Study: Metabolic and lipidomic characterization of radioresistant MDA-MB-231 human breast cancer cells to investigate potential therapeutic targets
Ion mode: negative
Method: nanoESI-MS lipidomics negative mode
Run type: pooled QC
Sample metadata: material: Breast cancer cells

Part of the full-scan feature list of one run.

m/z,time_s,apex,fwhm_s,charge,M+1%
582.7,49,6.5e3,10,-,-
565.0,50,1.1e4,11,-,-
594.2,50,1.1e4,7,-,-
560.8,50,6.7e3,10,-,-
610.2,50,6.4e3,11,-,-
539.1,50,6.1e3,4,-,-
566.2,50,7.2e3,7,-,-
584.6,50,1.1e4,3,1,60
759.9,50,7.8e3,6,-,-
788.3,50,1.0e4,5,1,54
747.5,50,6.2e3,4,1,68
785.8,51,1.1e4,11,-,-
562.8,51,1.4e4,1,-,-
565.2,51,1.1e4,4,-,-
536.9,51,1.1e4,9,-,-
885.6,51,1.0e4,4,1,47
610.1,51,7.0e3,9,-,-
586.2,51,9.1e3,15,-,-
509.1,51,6.0e3,9,-,-
584.8,52,1.4e4,11,-,-
536.6,52,9.3e3,2,-,-
594.1,52,9.0e3,2,-,-
609.2,52,6.6e3,11,-,-
787.0,52,1.0e4,23,-,-
537.3,52,1.0e4,1,-,-
564.6,52,8.1e3,1,-,-
616.0,52,6.0e3,7,-,-
788.4,53,1.0e4,8,-,-
584.3,53,9.8e3,4,-,-
585.2,53,1.3e4,4,-,-
594.1,53,1.0e4,9,-,-
785.2,53,6.7e3,5,-,-
761.1,53,6.2e3,10,-,-
535.1,53,9.9e3,11,-,-
596.3,53,6.6e3,6,-,-
562.1,54,8.8e3,10,-,-
586.7,54,8.4e3,5,-,-
747.6,54,7.1e3,6,-,-
759.7,54,6.9e3,5,-,-
564.6,54,9.0e3,1,-,-
586.1,54,8.7e3,12,-,-
578.0,54,6.3e3,9,-,-
586.2,54,6.1e3,1,-,-
536.2,54,6.4e3,7,-,-
582.7,54,6.2e3,11,-,-
564.1,55,1.1e4,10,-,-
885.6,55,9.6e3,9,-,-
887.6,55,6.3e3,6,-,-
807.7,55,6.0e3,9,-,-
587.1,55,6.9e3,1,-,-
566.3,55,7.1e3,2,-,-
582.9,55,6.4e3,6,-,-
785.5,55,6.7e3,1,-,-
563.3,55,1.5e4,1,-,-
565.0,55,1.1e4,6,-,-
535.3,55,9.7e3,1,-,-
566.3,55,7.4e3,2,-,-
616.0,55,6.3e3,8,-,-
608.5,55,6.5e3,11,-,-
584.3,56,1.1e4,4,-,-
559.1,56,6.7e3,10,-,-
586.9,56,8.6e3,14,-,-
787.1,56,6.9e3,2,-,-
537.0,56,1.2e4,7,-,-
609.1,56,6.5e3,3,-,-
587.2,56,6.8e3,2,-,-
585.9,57,7.9e3,13,-,-
610.8,57,6.2e3,13,-,-
787.4,57,8.5e3,11,-,-
568.1,57,6.2e3,5,-,-
563.2,57,1.5e4,2,-,-
585.2,57,1.0e4,1,-,-
610.7,58,6.8e3,15,-,-
565.2,58,1.0e4,2,-,-
747.7,58,6.5e3,3,-,-
608.2,58,6.1e3,14,-,-
584.8,58,1.4e4,6,-,-
536.4,58,6.4e3,1,-,-
565.6,58,7.6e3,1,-,-
610.1,58,6.2e3,6,-,-
564.1,59,1.2e4,19,-,-
564.6,59,9.9e3,2,-,-
788.3,59,1.1e4,10,-,-
562.3,59,1.0e4,4,-,-
536.2,59,6.2e3,7,-,-
537.0,59,1.2e4,4,-,-
885.6,59,8.8e3,5,1,58
535.4,59,7.4e3,1,-,-
594.2,59,1.0e4,6,-,-
887.6,59,6.5e3,5,1,65
788.0,59,8.7e3,2,-,-
611.3,60,6.1e3,6,-,-
584.0,60,7.9e3,8,-,-
587.0,60,8.1e3,3,-,-
561.3,60,7.5e3,8,-,-
609.0,60,6.0e3,3,-,-
563.3,60,1.6e4,1,-,-
785.2,61,6.2e3,8,-,-
562.6,61,1.2e4,1,-,-
558.4,61,6.4e3,7,-,-
586.6,61,7.6e3,8,-,-
566.1,61,7.4e3,15,-,-
747.5,61,6.8e3,6,-,-
564.9,61,1.2e4,5,1,41
563.7,61,8.8e3,3,-,-
887.6,61,6.2e3,5,-,-
535.1,62,9.4e3,8,-,-
760.2,62,7.8e3,8,-,-
561.8,62,7.7e3,5,-,-
786.2,62,1.2e4,5,-,-
561.0,62,6.9e3,6,-,-
534.8,62,6.8e3,2,-,-
594.3,62,9.8e3,2,1,56
787.7,62,6.7e3,5,-,-
559.1,62,6.0e3,9,-,-
584.9,62,1.4e4,7,-,-
537.0,62,1.3e4,8,-,-
562.5,63,1.2e4,2,-,-
565.1,63,1.1e4,3,-,-
789.4,63,6.4e3,11,-,-
885.6,63,9.0e3,8,-,-
536.1,63,7.2e3,12,-,-
759.9,63,7.8e3,7,-,-
747.5,63,7.4e3,4,-,-
786.8,64,8.2e3,4,-,-
561.2,64,7.5e3,14,-,-
565.0,64,1.0e4,5,-,-
562.0,64,8.8e3,8,-,-
566.0,64,8.8e3,8,-,-
596.2,64,6.6e3,5,-,-
562.2,64,8.8e3,5,-,-
585.8,64,7.1e3,1,-,-
608.9,64,6.2e3,18,-,-
536.7,65,9.8e3,2,-,-
584.1,65,9.0e3,8,-,-
785.9,65,1.2e4,6,-,-
760.2,65,7.8e3,18,-,-
562.6,66,9.8e3,1,-,-
586.7,66,6.6e3,1,-,-
785.4,66,9.1e3,5,-,-
568.2,66,6.4e3,7,-,-
788.4,66,1.1e4,13,-,-
886.7,66,6.0e3,3,-,-
585.0,66,1.3e4,3,-,-
586.3,66,6.4e3,5,-,-
563.0,66,1.7e4,29,-,-
785.8,66,1.1e4,5,-,-
788.2,66,8.8e3,3,-,-
558.8,66,6.3e3,6,-,-
608.6,66,6.8e3,14,-,-
585.7,67,6.4e3,1,-,-
562.0,67,6.9e3,4,-,-
593.7,67,7.2e3,2,-,-
561.0,67,8.6e3,6,-,-
587.2,67,7.9e3,4,-,-
808.0,67,6.2e3,27,-,-
594.1,67,9.9e3,4,1,47
536.6,67,7.6e3,2,-,-
592.1,67,6.3e3,5,-,-
562.5,67,1.1e4,2,-,-
586.0,67,7.3e3,7,-,-
563.7,67,9.2e3,1,-,-
563.3,68,1.4e4,2,-,-
788.8,68,8.1e3,3,-,-
786.2,68,1.2e4,18,-,-
747.6,68,7.0e3,4,-,-
886.5,68,6.2e3,6,-,-
610.7,68,6.0e3,16,-,-
566.0,68,7.4e3,8,-,-
584.5,68,1.1e4,5,-,-
787.9,68,7.2e3,3,-,-
760.3,68,8.2e3,7,-,-
582.6,68,6.2e3,12,-,-
807.9,68,6.3e3,16,-,-
786.4,68,1.1e4,6,-,-
885.6,68,1.0e4,8,-,-
536.2,68,6.5e3,3,-,-
584.3,69,8.5e3,1,-,-
760.7,69,7.3e3,6,-,-
578.2,69,6.2e3,4,-,-
786.6,69,8.5e3,2,-,-
747.6,69,6.3e3,2,-,-
584.4,70,1.1e4,4,1,56
787.3,70,7.5e3,6,-,-
582.8,70,6.4e3,11,-,-
562.0,70,8.7e3,5,-,-
559.0,70,6.8e3,8,-,-
807.3,70,6.3e3,4,-,-
562.4,70,1.3e4,4,-,-
535.2,70,9.7e3,12,-,-
785.3,70,6.7e3,3,-,-
585.2,71,1.1e4,1,-,-
887.6,71,6.3e3,8,1,33
760.1,71,8.3e3,9,-,-
564.3,71,1.0e4,1,-,-
565.3,72,9.8e3,1,-,-
788.6,72,9.3e3,4,-,-
594.2,72,1.0e4,7,-,-
786.5,72,1.0e4,3,-,-
564.9,72,1.1e4,1,-,-
